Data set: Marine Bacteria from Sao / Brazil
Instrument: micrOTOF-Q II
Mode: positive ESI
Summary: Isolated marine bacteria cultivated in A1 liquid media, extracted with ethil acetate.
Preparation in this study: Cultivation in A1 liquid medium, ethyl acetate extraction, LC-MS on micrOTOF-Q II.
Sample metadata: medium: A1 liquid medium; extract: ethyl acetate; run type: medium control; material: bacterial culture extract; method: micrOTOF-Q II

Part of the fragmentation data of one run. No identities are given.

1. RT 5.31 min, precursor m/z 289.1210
91.0483 / 4.1
98.0408 / 3.5
102.0928 / 2.3
105.0272 / 3.3
107.0522 / 4.2
112.0623 / 3.0
130.0612 / 8.8
146.0908 / 4.1
152.0023 / 2.4
161.0468 / 2.5
182.0789 / 3.3
198.0840 / 4.8
254.1028 / 2.4
257.1250 / 3.2
271.1114 / 37.9
272.1103 / 8.8
287.0451 / 2.4
289.1173 / 100.0

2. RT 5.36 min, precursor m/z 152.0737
93.0557 / 14.0
94.0603 / 36.3
95.0590 / 32.2
106.0637 / 12.8
107.0627 / 27.7
109.0826 / 15.2
110.0755 / 23.8
111.0571 / 12.5
118.0693 / 12.2
120.0623 / 10.7
121.0941 / 11.3
122.0842 / 39.0
123.0884 / 100.0
126.0419 / 19.0
135.0926 / 49.7
136.1271 / 11.3
138.0689 / 11.0
152.0710 / 9.5

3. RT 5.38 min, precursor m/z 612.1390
300.0905 / 21.4
331.1462 / 20.2
333.0644 / 48.7
335.0465 / 18.8
351.0282 / 100.0
352.0166 / 56.6
353.0131 / 26.3
353.1377 / 21.0
354.1543 / 31.8
356.0707 / 31.6
371.0262 / 30.6
372.0490 / 19.3
392.0365 / 22.4
397.1625 / 19.0
413.1496 / 21.0
575.1429 / 24.6
576.1459 / 23.9
610.2408 / 22.9

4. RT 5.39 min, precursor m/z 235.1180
91.0504 / 15.5
92.0543 / 7.1
95.0155 / 5.0
96.0330 / 3.0
102.0518 / 5.9
103.0517 / 95.2
104.0566 / 11.7
105.0669 / 3.7
106.0589 / 3.8
107.0491 / 4.0
113.0313 / 13.3
114.0434 / 4.5
115.0521 / 4.3
117.0582 / 5.7
118.0612 / 6.4
120.0791 / 100.0
121.0828 / 6.9
144.0899 / 4.7

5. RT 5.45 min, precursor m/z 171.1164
91.0486 / 22.9
96.0723 / 9.4
97.0618 / 45.3
98.0934 / 68.6
102.0462 / 21.0
108.0723 / 21.0
109.9638 / 3.1
114.0901 / 100.0
115.0738 / 21.0
116.0503 / 19.0
126.0928 / 31.4
128.0533 / 15.3
128.8797 / 2.8
140.0463 / 9.9
169.0750 / 8.5

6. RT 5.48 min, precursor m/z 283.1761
95.0062 / 9.7
100.0834 / 10.1
103.0574 / 18.7
105.0477 / 11.9
107.0707 / 11.4
115.0877 / 9.0
116.0834 / 9.4
129.0878 / 8.6
130.0634 / 62.8
131.0642 / 11.9
133.0984 / 12.5
137.0805 / 11.0
154.0694 / 9.4
158.0587 / 18.2
265.1035 / 18.2
267.0876 / 100.0
268.0818 / 18.7
281.1032 / 9.4

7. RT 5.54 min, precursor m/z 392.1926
107.0571 / 7.7
110.0676 / 19.1
117.0473 / 3.3
121.0267 / 3.9
149.0223 / 7.4
162.1010 / 3.6
261.1186 / 8.7
263.0924 / 3.5
268.1755 / 4.6
319.1158 / 3.4
322.1636 / 4.0
345.1182 / 3.9
356.1580 / 4.9
364.1967 / 7.0
372.1473 / 5.2
374.1287 / 4.6
390.2415 / 3.3
392.1904 / 100.0

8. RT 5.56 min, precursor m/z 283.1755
91.0526 / 14.9
94.0631 / 15.2
96.0849 / 13.8
98.1049 / 14.9
103.0450 / 18.4
107.0630 / 16.0
108.0660 / 16.7
109.0937 / 19.9
120.0426 / 17.7
121.0310 / 29.1
129.0708 / 19.2
130.0692 / 25.2
133.0867 / 30.9
146.0530 / 15.2
228.7665 / 18.4
267.0946 / 26.6
268.0620 / 100.0
281.1062 / 42.2

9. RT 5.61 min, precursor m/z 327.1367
96.0531 / 35.3
101.0632 / 19.1
103.0648 / 19.4
107.0517 / 100.0
110.0734 / 91.2
122.0642 / 38.5
123.0770 / 88.0
124.0795 / 19.8
130.0623 / 54.4
136.0747 / 39.2
137.0813 / 32.9
272.0578 / 20.1
299.1319 / 38.9
308.1070 / 33.9
310.0826 / 18.4
311.1021 / 20.8
312.1418 / 21.6
325.1602 / 36.0

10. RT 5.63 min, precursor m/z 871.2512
315.0432 / 5.8
333.0542 / 27.2
334.0516 / 8.5
335.0284 / 9.6
351.0191 / 34.0
351.1413 / 6.9
352.0178 / 40.3
353.0159 / 100.0
354.0152 / 29.4
358.0779 / 5.8
392.0321 / 18.4
394.0375 / 30.6
576.1586 / 9.8
611.1394 / 12.8
612.1293 / 18.3
613.1367 / 40.4
614.1471 / 15.5
630.1994 / 6.2

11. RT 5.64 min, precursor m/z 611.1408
97.0691 / 19.8
133.0723 / 20.5
283.1151 / 23.0
287.0803 / 24.1
294.0912 / 17.6
304.1156 / 21.2
322.1239 / 33.1
327.1009 / 19.8
332.1165 / 63.3
333.1211 / 18.3
335.1180 / 28.8
349.1146 / 100.0
350.1303 / 62.2
351.0196 / 75.9
351.1170 / 34.9
353.1351 / 17.6
355.1162 / 23.4
369.1954 / 22.3

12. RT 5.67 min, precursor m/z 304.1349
91.0461 / 3.3
98.0563 / 4.0
107.0514 / 6.2
113.0653 / 2.5
115.0987 / 2.8
123.0754 / 5.0
136.0759 / 7.7
226.1005 / 2.5
258.1039 / 2.5
261.1219 / 13.4
262.1361 / 7.0
267.1115 / 4.5
268.1107 / 4.2
284.1360 / 2.5
285.1239 / 100.0
286.1245 / 22.0
287.1453 / 3.9
289.1293 / 3.2

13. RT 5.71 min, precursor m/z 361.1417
94.0338 / 10.6
108.0401 / 10.0
111.0402 / 7.7
119.0598 / 10.6
120.0701 / 8.8
126.0962 / 9.3
130.1541 / 17.7
131.0580 / 8.8
143.0877 / 8.1
284.2723 / 9.5
313.0953 / 16.1
325.1270 / 8.2
333.0465 / 31.5
334.0717 / 11.3
343.1364 / 9.1
344.0564 / 8.8
359.1839 / 10.6
361.1400 / 100.0

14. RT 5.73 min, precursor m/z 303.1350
98.0521 / 8.1
99.0607 / 5.6
107.0446 / 10.2
115.0583 / 8.6
123.0746 / 7.2
130.1613 / 5.4
141.0550 / 2.9
261.1221 / 20.2
262.1185 / 8.2
267.1586 / 3.1
268.0990 / 6.9
269.0469 / 3.3
284.1253 / 15.9
285.1241 / 100.0
286.1210 / 23.9
287.1255 / 10.9
301.1286 / 5.5
303.1325 / 44.8

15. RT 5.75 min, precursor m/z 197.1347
97.0675 / 17.4
98.0546 / 56.2
100.0740 / 63.3
101.0734 / 11.8
108.0582 / 11.0
109.0912 / 20.2
110.0813 / 8.0
112.0266 / 17.9
115.0514 / 8.0
119.0508 / 6.8
124.1105 / 100.0
125.1105 / 18.6
127.0812 / 10.8
131.0514 / 7.4
141.1289 / 26.0
153.0662 / 8.2
154.0779 / 22.9
169.1347 / 17.7

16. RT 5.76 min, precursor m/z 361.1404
98.0581 / 6.6
100.0792 / 3.8
101.0551 / 4.1
107.0449 / 6.9
120.0394 / 4.2
122.0671 / 4.2
124.1146 / 11.4
128.0731 / 4.3
135.0915 / 4.1
261.1304 / 4.3
286.2104 / 4.0
299.1043 / 3.8
300.1341 / 4.3
318.0524 / 6.7
330.1067 / 5.7
333.0558 / 16.4
359.1359 / 6.1
361.1419 / 100.0

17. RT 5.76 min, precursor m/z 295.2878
91.0489 / 16.8
103.0517 / 29.9
104.0513 / 9.0
120.0444 / 5.7
122.0008 / 4.7
130.0634 / 19.4
130.1574 / 100.0
131.1708 / 6.4
132.0585 / 6.2
136.0651 / 11.3
139.0839 / 5.9
231.1055 / 7.9
251.1569 / 4.7
264.7537 / 4.2
265.1133 / 7.1
266.0968 / 5.4
276.0569 / 4.9
276.1365 / 6.8

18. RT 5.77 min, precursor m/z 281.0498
95.0626 / 9.9
104.0434 / 8.6
107.0448 / 8.9
108.0537 / 23.1
109.0561 / 11.8
111.0632 / 14.2
112.0236 / 9.9
122.0685 / 35.9
123.0800 / 75.9
124.0746 / 9.1
130.0700 / 12.6
136.1170 / 13.7
156.0437 / 10.5
161.0803 / 9.9
262.1470 / 14.5
263.1012 / 17.7
266.1103 / 8.3
281.0482 / 100.0

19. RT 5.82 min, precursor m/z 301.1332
91.0500 / 4.6
98.0607 / 5.7
103.0491 / 22.4
107.0449 / 4.3
109.0613 / 4.5
114.0443 / 4.6
115.0503 / 13.8
119.0426 / 5.3
130.0641 / 97.6
131.0643 / 16.8
143.0707 / 4.5
256.1053 / 7.7
262.1303 / 4.5
271.0586 / 4.3
284.1074 / 63.0
285.1219 / 100.0
286.1132 / 8.8
288.1303 / 4.3

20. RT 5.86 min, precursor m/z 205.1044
91.0503 / 19.2
102.0438 / 4.4
103.0515 / 64.2
104.0538 / 5.0
105.0671 / 5.8
114.0433 / 11.6
115.0538 / 4.2
117.0555 / 5.0
118.0597 / 2.8
120.0796 / 100.0
121.0829 / 9.5
130.0655 / 4.6
131.0509 / 6.9
132.0775 / 13.5
133.0833 / 3.3

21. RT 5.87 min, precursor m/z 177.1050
91.0443 / 15.2
102.0201 / 7.1
103.0489 / 44.7
104.0523 / 18.8
105.0507 / 12.8
105.9617 / 6.0
117.0518 / 18.4
119.8639 / 5.0
120.0836 / 14.2
128.9460 / 15.6
129.0835 / 14.2
130.0730 / 100.0
131.0813 / 16.7
135.1017 / 5.7
146.1134 / 12.1
151.0008 / 9.2
158.0691 / 19.5
162.0460 / 6.0

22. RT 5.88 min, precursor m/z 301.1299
102.0497 / 2.5
103.0497 / 8.8
110.9988 / 2.5
115.0471 / 14.2
128.0499 / 3.2
130.0638 / 100.0
130.1559 / 4.4
131.0656 / 17.0
142.0638 / 4.7
195.0898 / 3.7
258.1192 / 3.6
261.1394 / 2.9
266.0923 / 4.8
283.0985 / 3.8
284.1041 / 96.2
285.1194 / 81.3
286.1223 / 3.7
299.1414 / 3.0

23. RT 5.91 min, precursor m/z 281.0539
95.0062 / 3.9
97.0746 / 4.1
98.0596 / 9.9
104.0590 / 4.3
107.0469 / 6.7
108.0600 / 4.8
113.0178 / 4.2
114.0257 / 3.5
115.0526 / 3.5
120.0671 / 3.8
122.0699 / 32.4
123.0786 / 58.9
124.0769 / 8.2
136.0673 / 3.7
264.9218 / 1.9
265.1095 / 9.5
279.1657 / 3.1
281.0581 / 100.0

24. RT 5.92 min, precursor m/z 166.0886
81.0043 / 12.2
93.0641 / 20.2
95.0584 / 30.7
103.0587 / 32.8
106.0619 / 7.1
111.1246 / 2.5
121.0671 / 100.0
122.0650 / 16.4

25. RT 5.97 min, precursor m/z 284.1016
96.0394 / 25.0
98.0603 / 100.0
103.0545 / 21.4
108.0922 / 21.9
109.0483 / 41.7
111.0432 / 19.8
115.0505 / 23.4
116.0617 / 31.2
123.0900 / 20.8
130.0607 / 68.8
133.0530 / 22.4
141.0184 / 22.9
159.0784 / 23.4
254.0775 / 22.4
265.0896 / 27.6
267.1094 / 22.4
268.0923 / 44.8
269.1036 / 20.8

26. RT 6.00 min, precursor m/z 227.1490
86.0942 / 9.2
95.0518 / 9.1
102.0501 / 17.8
105.0365 / 15.0
108.0779 / 18.2
113.0700 / 62.0
114.0636 / 23.4
115.0523 / 100.0
129.1032 / 9.5
136.0588 / 9.8
140.0557 / 21.9
141.0534 / 16.9
154.0642 / 70.2
155.0727 / 23.8
181.0782 / 23.7
182.0817 / 36.6
183.0922 / 8.3
211.0750 / 23.0

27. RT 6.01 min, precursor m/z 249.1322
91.0503 / 100.0
92.0544 / 14.8
94.0583 / 15.5
96.0287 / 5.1
97.0359 / 6.2
102.0356 / 5.3
103.0529 / 99.6
104.0565 / 20.9
113.0345 / 10.0
114.0391 / 14.3
117.0562 / 11.8
118.0638 / 6.9
120.0794 / 82.0
121.0834 / 6.5
122.0595 / 6.4
128.0544 / 15.0
130.0642 / 5.6
146.0579 / 8.5

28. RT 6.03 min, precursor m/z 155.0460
113.0355 / 100.0

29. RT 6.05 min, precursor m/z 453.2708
103.0568 / 10.3
107.0566 / 15.8
113.0697 / 100.0
114.0560 / 45.9
122.0678 / 12.0
124.1110 / 24.9
136.1084 / 14.7
137.0581 / 14.7
153.1364 / 10.2
163.1330 / 9.8
227.1347 / 48.6
304.1038 / 12.4
320.1629 / 20.9
324.1507 / 11.5
361.2083 / 10.7
375.1017 / 11.5
435.2190 / 17.0
451.1952 / 32.0

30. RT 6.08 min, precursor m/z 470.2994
105.0736 / 16.8
107.0709 / 15.1
130.0597 / 49.6
131.0677 / 28.7
132.0776 / 19.2
177.0435 / 15.1
187.9806 / 14.1
272.1540 / 15.6
274.1277 / 76.9
275.1055 / 16.1
293.1515 / 15.6
320.1104 / 16.5
324.0900 / 14.1
371.2274 / 100.0
372.2340 / 29.2
393.2010 / 14.1
439.1416 / 18.2
468.1653 / 26.0

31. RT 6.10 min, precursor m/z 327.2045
96.0758 / 57.1
108.0692 / 52.1
117.0604 / 53.8
119.0296 / 68.0
122.0586 / 60.5
130.0627 / 100.0
133.0943 / 56.3
136.0590 / 56.3
147.0591 / 42.9
175.1185 / 46.2
263.2210 / 40.3
267.0895 / 51.2
284.0736 / 61.3
285.1310 / 40.3
308.0903 / 63.0
309.1078 / 47.9
311.0887 / 62.2
325.1096 / 63.0

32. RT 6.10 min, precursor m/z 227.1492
86.0899 / 8.1
97.0441 / 7.4
98.0419 / 15.5
113.0682 / 69.8
114.0559 / 100.0
115.0562 / 47.9
124.1085 / 7.1
126.0419 / 7.9
129.0764 / 7.1
130.0580 / 5.8
136.1097 / 21.6
146.0594 / 5.9
153.1407 / 9.8
154.0686 / 19.3
155.0724 / 11.8
181.0743 / 8.6
182.0920 / 19.7
211.0926 / 6.7

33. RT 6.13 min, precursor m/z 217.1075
103.0513 / 50.5
107.0391 / 25.9
108.0774 / 16.8
109.0923 / 16.8
110.0632 / 14.5
114.0301 / 16.5
115.0530 / 100.0
116.0540 / 24.9
117.0466 / 14.8
125.0527 / 17.2
127.0477 / 34.4
128.0455 / 42.7
129.0468 / 20.5
130.0618 / 34.4
143.0696 / 19.9
144.0789 / 98.6
146.0561 / 28.6
155.0525 / 18.2

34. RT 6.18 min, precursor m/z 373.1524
91.0500 / 11.3
103.0562 / 4.8
105.0658 / 3.9
107.0468 / 4.2
110.0549 / 3.8
119.0388 / 5.1
121.0639 / 11.9
122.0660 / 11.8
136.0597 / 7.6
297.1099 / 3.6
314.9857 / 3.9
330.1629 / 3.9
353.1756 / 4.2
354.1498 / 3.5
355.1352 / 5.9
356.1757 / 7.6
371.1750 / 4.9
373.1479 / 100.0

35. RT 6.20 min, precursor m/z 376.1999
91.0487 / 1.1
98.0591 / 0.9
103.0515 / 4.7
109.0772 / 1.0
114.0675 / 1.0
121.0633 / 12.4
122.0703 / 2.0
130.0590 / 1.7
131.0646 / 1.0
136.0615 / 1.2
144.0734 / 1.2
273.1445 / 0.8
333.1525 / 1.6
345.1696 / 1.0
360.1630 / 1.5
374.1521 / 6.0
374.2691 / 1.3
376.1973 / 100.0

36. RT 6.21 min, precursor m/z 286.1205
89.0343 / 11.6
90.0288 / 7.0
92.0527 / 10.9
110.0555 / 10.2
116.0482 / 100.0
117.0522 / 22.5
120.0361 / 6.5
122.0808 / 5.0
134.0649 / 19.8
162.0513 / 77.1
163.0969 / 5.3
241.0902 / 13.9
267.1348 / 6.0
268.1278 / 5.6
269.1031 / 23.5
270.1063 / 16.0
271.1145 / 7.4
284.1449 / 16.6

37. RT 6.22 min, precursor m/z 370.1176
109.0256 / 50.0
110.0638 / 54.2
114.0737 / 35.4
119.0325 / 64.6
121.0642 / 53.5
136.0565 / 81.2
270.0806 / 36.1
278.1211 / 38.2
281.0594 / 100.0
283.0741 / 59.7
315.0458 / 47.2
330.1094 / 41.7
342.1418 / 43.1
343.0577 / 40.3
350.1246 / 47.2
351.1292 / 41.7
352.1124 / 55.6
368.1519 / 52.1

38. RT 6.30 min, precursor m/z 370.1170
94.0381 / 10.0
103.0515 / 11.5
105.0727 / 10.6
115.0584 / 6.6
118.0420 / 5.9
119.0335 / 19.0
121.0324 / 4.7
134.0401 / 15.8
135.0359 / 4.8
136.0620 / 100.0
137.0532 / 13.7
146.0316 / 13.3
147.0408 / 9.0
149.0574 / 11.7
177.0575 / 6.3
205.0509 / 7.1
368.1525 / 7.6
370.1167 / 38.1

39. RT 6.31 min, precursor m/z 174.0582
89.0334 / 13.2
90.0383 / 13.6
91.0448 / 13.6
103.0535 / 66.3
105.0775 / 19.8
107.0704 / 16.3
111.0381 / 17.8
115.0497 / 12.4
116.0471 / 100.0
117.0508 / 14.3
118.0631 / 17.4
120.0783 / 15.9
122.0510 / 15.1
128.0404 / 14.3
129.0508 / 31.8
130.0621 / 67.4
131.0558 / 10.5
172.0281 / 18.6

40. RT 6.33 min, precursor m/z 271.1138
94.0278 / 5.5
98.0548 / 10.5
99.0267 / 9.5
114.0480 / 5.5
115.0515 / 79.5
119.0358 / 10.8
121.0647 / 7.3
124.0713 / 5.4
139.0579 / 5.2
142.0628 / 6.4
150.1041 / 6.4
154.0634 / 9.0
167.0721 / 12.3
169.0783 / 10.6
174.1078 / 5.3
195.0988 / 5.3
255.1149 / 100.0
269.1238 / 8.5

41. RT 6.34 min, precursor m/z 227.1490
86.0566 / 30.1
94.0587 / 9.3
95.0691 / 6.6
96.0465 / 7.9
97.0381 / 13.9
98.0472 / 17.4
110.0876 / 10.0
111.0914 / 7.9
114.0618 / 100.0
121.0801 / 10.2
124.1135 / 23.9
125.0735 / 7.6
126.0423 / 23.1
136.1131 / 35.3
143.0787 / 6.4
153.1399 / 35.1
181.1399 / 5.0
199.1382 / 8.3

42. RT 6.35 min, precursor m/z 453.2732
96.0420 / 5.4
111.0904 / 18.1
114.0849 / 100.0
115.0854 / 6.2
124.1110 / 53.5
125.0817 / 4.3
126.0512 / 6.1
126.1254 / 15.0
136.1114 / 56.0
137.1144 / 6.1
143.0830 / 9.1
153.1397 / 55.0
154.1321 / 7.5
170.0686 / 6.6
181.1356 / 12.4
199.1423 / 5.0
227.1486 / 31.0
228.1491 / 8.4

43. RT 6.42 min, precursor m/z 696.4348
153.1390 / 10.1
181.1355 / 11.8
227.1489 / 21.5
228.1495 / 3.6
453.2712 / 100.0
454.2742 / 36.6
455.2747 / 5.6

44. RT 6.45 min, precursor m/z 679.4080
102.0806 / 8.7
114.0529 / 15.3
154.1462 / 9.9
350.1249 / 8.6
366.1206 / 8.7
381.1576 / 9.1
381.3463 / 9.1
417.1753 / 10.3
436.1681 / 13.4
438.1669 / 13.3
453.2719 / 100.0
454.1182 / 12.1
454.2713 / 29.7
455.2432 / 12.8
456.1399 / 15.1
471.2366 / 9.7
495.2320 / 8.7
677.2501 / 9.6

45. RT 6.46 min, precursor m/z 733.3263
299.0681 / 15.9
322.0851 / 7.6
341.0656 / 4.2
348.0972 / 6.6
364.0863 / 5.1
463.1271 / 7.1
489.1716 / 6.8
504.1620 / 4.3
505.1953 / 5.4
506.1814 / 100.0
507.1869 / 93.3
508.1913 / 22.5
509.1898 / 7.0
524.1922 / 21.7
525.1987 / 14.6
526.1994 / 4.6
548.2128 / 18.0
549.2131 / 4.9

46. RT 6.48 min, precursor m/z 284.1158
103.0526 / 21.2
104.0553 / 2.8
107.0490 / 8.7
109.0405 / 1.9
110.0335 / 1.6
114.0565 / 1.6
117.0535 / 1.4
119.0399 / 2.3
136.0683 / 5.9
140.0430 / 1.4
148.0610 / 1.4
154.0691 / 1.3
265.0987 / 11.0
266.1132 / 4.5
267.1118 / 2.0
268.0843 / 1.6
282.1400 / 1.3
284.1133 / 100.0

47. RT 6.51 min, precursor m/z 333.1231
98.0563 / 3.3
103.0445 / 6.2
125.0748 / 4.8
130.0657 / 41.4
131.0690 / 6.4
158.0583 / 17.0
159.0670 / 4.0
181.0791 / 6.1
269.0863 / 20.1
270.1084 / 10.9
285.0875 / 3.5
287.1182 / 3.6
292.2597 / 3.1
314.1041 / 4.7
315.1232 / 8.8
316.1225 / 6.5
331.1257 / 17.2
333.1233 / 100.0

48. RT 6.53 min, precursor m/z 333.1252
107.0426 / 3.8
116.0529 / 3.6
130.0651 / 57.7
131.0668 / 4.5
133.0437 / 3.1
156.0930 / 2.9
158.0662 / 12.4
270.1229 / 3.6
271.1423 / 4.1
286.0997 / 4.7
297.0974 / 3.5
299.1297 / 3.6
300.1947 / 3.2
313.1048 / 3.9
314.1146 / 4.4
315.1133 / 2.9
331.1331 / 17.3
333.1273 / 100.0

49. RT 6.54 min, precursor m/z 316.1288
95.0522 / 6.4
98.0557 / 4.1
118.0744 / 4.3
128.0477 / 7.5
130.0671 / 4.4
132.0339 / 7.9
145.0672 / 4.1
158.0507 / 6.8
253.0837 / 4.1
270.1219 / 28.6
272.1200 / 5.0
280.1100 / 4.6
281.1042 / 5.9
297.1136 / 5.1
298.1173 / 100.0
299.1129 / 11.5
314.0772 / 5.1
314.1528 / 4.3

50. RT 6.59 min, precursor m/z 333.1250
103.0459 / 6.3
105.0593 / 6.2
130.0651 / 85.1
131.0745 / 7.9
151.0821 / 4.9
158.0589 / 24.1
269.0937 / 8.2
270.1183 / 6.4
272.1757 / 4.8
296.0966 / 7.5
297.0944 / 5.1
298.1289 / 4.9
314.1662 / 6.3
315.1064 / 16.1
316.1152 / 13.7
316.2075 / 5.9
331.1439 / 11.6
333.1274 / 100.0

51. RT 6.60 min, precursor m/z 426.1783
110.0735 / 12.3
120.0793 / 3.0
121.0580 / 3.4
133.0746 / 2.7
134.0593 / 2.9
149.0609 / 2.9
169.0774 / 4.0
283.1076 / 4.8
285.1391 / 15.9
319.1189 / 3.0
379.1253 / 4.1
383.1716 / 2.7
392.1650 / 3.1
394.1367 / 7.7
398.1837 / 5.3
408.1485 / 4.9
409.1615 / 3.6
426.1776 / 100.0

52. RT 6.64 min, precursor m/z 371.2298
98.9777 / 47.9
103.0604 / 48.7
107.0455 / 64.5
133.1233 / 52.9
263.1156 / 43.0
263.1958 / 43.8
268.1116 / 40.5
310.1503 / 65.3
324.3109 / 51.2
326.1080 / 54.5
327.1945 / 71.0
337.1237 / 41.3
339.0787 / 55.4
347.1074 / 42.1
352.2177 / 57.0
354.1187 / 58.7
355.1156 / 50.4
369.1421 / 100.0

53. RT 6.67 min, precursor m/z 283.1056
91.0482 / 12.9
93.0664 / 10.6
97.0715 / 13.9
98.0406 / 11.6
107.0423 / 19.7
108.0504 / 10.6
109.0829 / 15.1
110.0639 / 13.4
115.0806 / 11.6
122.0559 / 10.9
143.0746 / 10.9
169.0904 / 11.6
250.0914 / 12.1
264.1142 / 14.9
265.0966 / 100.0
266.1064 / 16.2
270.0840 / 10.4
281.1196 / 21.0

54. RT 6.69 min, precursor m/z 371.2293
91.0472 / 48.8
109.0777 / 37.6
110.0477 / 37.6
114.0912 / 32.7
121.0303 / 35.8
133.0862 / 100.0
135.0551 / 34.0
136.0650 / 36.4
137.0471 / 38.9
256.0970 / 37.0
280.0900 / 48.1
322.1261 / 31.5
337.0736 / 34.6
342.1481 / 34.6
353.1487 / 40.7
354.1342 / 35.8
355.1149 / 34.0
369.1561 / 93.2

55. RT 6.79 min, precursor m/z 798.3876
120.0793 / 12.9
261.1246 / 100.0
262.1275 / 36.2
263.1275 / 3.7
278.1516 / 2.2
521.2401 / 41.0
522.2424 / 31.9
523.2435 / 4.1

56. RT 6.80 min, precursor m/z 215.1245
72.9748 / 17.8
94.0331 / 25.0
101.0360 / 24.3
102.0495 / 35.5
103.0510 / 100.0
104.0399 / 25.0
108.0379 / 29.6
112.0154 / 20.4
113.0261 / 32.2
115.0531 / 88.8
116.0597 / 25.0
120.0835 / 50.6
133.0494 / 25.0
143.0649 / 96.0
144.0736 / 31.6
160.1014 / 23.7
168.0799 / 25.7
169.0878 / 34.2

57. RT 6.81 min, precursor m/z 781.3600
106.0515 / 2.8
120.0836 / 13.9
261.1245 / 100.0
262.1240 / 24.3
263.1173 / 5.9
341.0950 / 2.4
363.1140 / 5.4
369.1670 / 3.0
416.1041 / 2.9
447.1558 / 2.7
521.2399 / 17.3
522.2155 / 7.5
523.2484 / 2.6
525.2147 / 2.9
527.1749 / 2.8
540.2240 / 2.4
545.1971 / 3.5
551.1502 / 2.4

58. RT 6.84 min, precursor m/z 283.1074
95.0531 / 23.6
104.0476 / 21.7
109.0682 / 30.4
117.0615 / 29.2
120.0334 / 19.3
124.0464 / 30.4
140.0453 / 31.1
160.1054 / 22.4
206.0774 / 26.7
251.1285 / 19.9
252.1087 / 39.7
264.0589 / 24.2
264.1275 / 24.2
265.1063 / 100.0
266.1016 / 36.0
267.1127 / 69.6
267.2077 / 24.8
281.1414 / 44.7

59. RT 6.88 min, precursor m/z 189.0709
89.0344 / 63.3
90.0382 / 8.9
91.0458 / 6.3
92.0258 / 4.4
101.0379 / 4.0
103.0600 / 4.7
109.0958 / 5.1
110.0738 / 6.6
114.0543 / 8.4
115.0788 / 4.5
116.0467 / 100.0
128.0526 / 4.3
132.0534 / 4.6
134.0581 / 26.6
144.0385 / 9.1
146.0746 / 4.1
158.0846 / 4.4
172.0401 / 5.7

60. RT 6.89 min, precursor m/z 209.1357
91.0528 / 54.9
94.0616 / 29.9
97.0328 / 28.5
98.0646 / 45.1
104.0457 / 34.0
109.0733 / 36.8
109.1268 / 38.9
112.0261 / 22.9
113.0740 / 31.9
114.0944 / 61.8
115.0575 / 100.0
124.0991 / 23.6
125.0708 / 33.3
137.0734 / 25.7
146.0539 / 29.2
151.0697 / 62.5
169.0630 / 29.9
209.1377 / 22.9

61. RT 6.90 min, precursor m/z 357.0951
86.0051 / 5.9
102.0482 / 6.7
123.0839 / 5.7
130.0679 / 34.8
275.1017 / 6.3
278.0891 / 6.2
283.0552 / 8.4
284.0475 / 6.9
293.0594 / 7.5
298.1078 / 5.9
321.0695 / 24.8
324.1032 / 9.5
327.1563 / 6.8
337.1502 / 8.3
339.0781 / 100.0
340.0789 / 31.0
355.1680 / 12.1
357.0927 / 77.4

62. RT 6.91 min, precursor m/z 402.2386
96.0391 / 58.6
102.9677 / 58.6
105.0290 / 55.2
139.0548 / 72.4
158.0895 / 55.2
170.0924 / 65.5
255.0707 / 69.0
260.0984 / 59.8
277.1165 / 56.3
290.1422 / 57.5
291.0722 / 73.6
314.0293 / 93.1
327.1246 / 67.8
332.0444 / 63.2
355.1454 / 69.0
364.1218 / 60.9
372.1145 / 57.5
385.1481 / 100.0

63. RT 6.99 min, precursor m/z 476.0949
91.0549 / 15.7
98.0557 / 11.2
99.0537 / 10.5
120.0815 / 55.0
130.0634 / 41.8
170.0933 / 12.4
248.1112 / 8.6
261.1207 / 100.0
262.1116 / 9.6
320.0684 / 9.1
329.0947 / 11.8
342.9270 / 10.2
344.1539 / 9.1
354.1456 / 8.2
399.2085 / 8.6
441.1539 / 9.0
458.1935 / 12.3
474.1957 / 21.2

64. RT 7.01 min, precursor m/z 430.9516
107.0473 / 47.7
118.0721 / 47.7
121.0781 / 46.5
130.0618 / 52.3
134.0004 / 95.3
136.0621 / 46.5
267.0689 / 46.5
268.0764 / 100.0
293.0386 / 57.0
324.0620 / 66.3
327.1534 / 53.5
328.2054 / 46.5
395.1287 / 75.6
397.0795 / 51.2
411.1480 / 80.2
413.1718 / 63.9
429.1612 / 65.1
429.2847 / 61.6

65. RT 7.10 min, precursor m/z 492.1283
91.0506 / 2.5
107.0504 / 27.7
114.0822 / 2.1
119.0525 / 3.0
120.0830 / 3.8
136.0755 / 10.6
261.1253 / 4.5
277.1556 / 100.0
278.1587 / 13.0

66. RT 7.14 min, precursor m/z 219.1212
91.0490 / 13.7
92.0541 / 2.9
102.0444 / 4.0
103.0519 / 74.1
104.0574 / 7.0
105.0676 / 3.1
113.0334 / 12.9
117.0567 / 2.5
118.0626 / 4.2
120.0794 / 100.0
121.0803 / 10.7
128.0579 / 8.7
129.0659 / 2.2
146.1048 / 3.1

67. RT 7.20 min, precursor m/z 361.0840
96.0556 / 5.6
107.0573 / 16.6
110.0705 / 100.0
111.0735 / 13.1
122.0635 / 4.2
123.0763 / 61.2
124.0846 / 70.5
125.0868 / 6.7
144.0414 / 5.0
281.0957 / 8.8
282.1119 / 16.3
295.0974 / 3.8
317.0937 / 4.3
328.1473 / 5.9
333.0485 / 15.5
356.0501 / 3.8
359.2043 / 4.5
361.0870 / 15.7

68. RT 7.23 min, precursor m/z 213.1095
113.0388 / 2.9
115.0534 / 100.0
116.0566 / 12.4
140.0490 / 13.3
141.0548 / 2.4
167.0679 / 2.8
195.0908 / 5.0

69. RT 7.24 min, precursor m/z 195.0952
89.0302 / 8.6
91.0498 / 34.1
95.0195 / 9.1
96.0439 / 9.7
98.0580 / 17.7
103.0407 / 9.1
107.0627 / 12.8
110.0503 / 9.5
115.0521 / 100.0
116.0494 / 9.3
120.0404 / 10.6
121.0714 / 20.1
123.0089 / 10.2
131.0639 / 13.5
135.0938 / 9.5
137.0270 / 10.0
140.0522 / 8.2
195.0992 / 7.3

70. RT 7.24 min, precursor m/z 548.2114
120.0777 / 43.0
122.0714 / 28.2
130.0643 / 27.8
261.1239 / 75.6
269.1315 / 22.1
283.1128 / 21.2
284.1366 / 37.6
286.1275 / 36.0
288.0855 / 100.0
289.1095 / 56.5
290.1165 / 22.1
300.1252 / 23.0
309.0938 / 24.8
316.1181 / 20.3
333.0412 / 60.3
530.2550 / 86.8
531.2432 / 28.5
546.1785 / 19.4

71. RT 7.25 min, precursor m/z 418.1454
103.0540 / 67.8
120.0948 / 43.5
130.0690 / 59.1
261.1277 / 73.9
283.1055 / 67.0
288.0840 / 65.2
300.0966 / 41.7
309.0902 / 49.6
314.0569 / 47.0
327.1460 / 54.8
333.0574 / 67.0
358.0659 / 84.4
384.0726 / 44.3
398.1841 / 41.7
400.1506 / 100.0
401.1103 / 51.3
402.1786 / 41.7
416.2126 / 71.3

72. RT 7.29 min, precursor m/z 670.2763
261.1187 / 100.0
262.1244 / 28.0
280.0984 / 96.5
280.6902 / 21.3
299.0851 / 38.8
317.0888 / 25.9
318.0825 / 27.6
333.0514 / 45.8
374.1150 / 26.9
391.0949 / 22.7
410.1550 / 23.1
410.6550 / 66.5
412.1675 / 73.4
413.1429 / 45.5
581.2111 / 63.3
583.2303 / 23.4
652.2428 / 21.0
668.2020 / 29.4

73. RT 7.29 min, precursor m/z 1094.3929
315.0431 / 19.7
316.0628 / 15.4
333.0547 / 13.9
348.0377 / 20.1
366.0488 / 26.5
389.0663 / 18.5
483.0976 / 44.0
524.1182 / 14.1
574.1597 / 24.8
575.1605 / 26.7
592.1697 / 18.2
610.1542 / 36.9
611.1619 / 13.6
834.2645 / 35.5
835.2650 / 36.2
852.2772 / 100.0
853.2776 / 74.2
854.2729 / 20.5

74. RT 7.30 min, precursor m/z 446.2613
103.0393 / 100.0
110.0525 / 17.2
120.0780 / 24.7
131.0542 / 15.2
261.1273 / 17.8
262.1371 / 15.2
292.1283 / 15.5
335.0444 / 12.7
400.1700 / 14.4
411.2234 / 15.9
414.2193 / 17.0
416.0795 / 13.1
427.1653 / 15.9
428.2003 / 12.9
429.2309 / 70.8
430.2149 / 21.0
431.1731 / 15.2
444.1953 / 25.1
